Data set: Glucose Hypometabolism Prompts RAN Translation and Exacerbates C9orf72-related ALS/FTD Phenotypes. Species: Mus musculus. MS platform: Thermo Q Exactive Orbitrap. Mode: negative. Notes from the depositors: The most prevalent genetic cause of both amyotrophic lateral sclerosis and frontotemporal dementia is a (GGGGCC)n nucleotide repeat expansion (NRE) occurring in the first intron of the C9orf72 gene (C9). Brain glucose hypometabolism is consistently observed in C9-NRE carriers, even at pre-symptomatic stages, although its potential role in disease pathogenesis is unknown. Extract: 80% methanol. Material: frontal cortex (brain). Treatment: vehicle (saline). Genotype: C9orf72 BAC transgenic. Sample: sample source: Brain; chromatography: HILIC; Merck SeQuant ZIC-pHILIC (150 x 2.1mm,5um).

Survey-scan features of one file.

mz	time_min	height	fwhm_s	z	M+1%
285.045	9.11	5.3e4	14	-	-
125.000	9.11	3.9e4	15	-	-
277.025	9.11	3.1e4	11	-	-
114.031	9.11	3.1e4	20	-	-
271.105	9.11	2.8e4	34	-	-
305.055	9.11	2.3e4	11	-	-
300.953	9.13	1.8e5	15	-	-
241.093	9.13	7.5e4	15	-	-
272.972	9.13	7.1e4	9	-	-
106.981	9.13	6.3e4	14	-	-
244.067	9.13	3.6e4	14	-	-
288.997	9.13	3.2e4	18	-	-
178.051	9.13	2.3e4	52	-	-
381.085	9.13	2.2e4	10	-	-
75.009	9.15	3.5e5	64	-	-
125.991	9.15	2.1e5	14	-	-
315.003	9.15	1.8e5	13	-	-
206.994	9.15	1.2e5	11	-	-
316.034	9.15	9.7e4	14	1	21
79.957	9.15	7.5e4	14	-	-
202.969	9.15	6.3e4	15	-	-
239.040	9.15	4.8e4	14	-	-
283.036	9.15	4.3e4	11	-	-
381.009	9.15	3.3e4	33	-	-
371.136	9.15	2.4e4	6	-	-
301.023	9.15	2.4e4	11	-	-
335.029	9.15	2.2e4	11	-	-
383.114	9.17	2.4e5	13	-	-
299.956	9.17	1.4e5	15	1	21
335.065	9.17	1.4e5	13	1	15
454.911	9.17	7.0e4	18	1	25
201.088	9.17	3.4e4	18	-	-
358.923	9.17	2.7e4	15	-	-
429.126	9.17	2.7e4	14	-	-
165.030	9.17	2.6e4	62	-	-
156.991	9.20	2.3e5	44	-	-
122.025	9.20	1.7e5	39	-	-
89.003	9.20	1.1e5	19	-	-
365.075	9.22	1.9e5	15	1	11
156.912	9.22	7.4e4	36	-	-
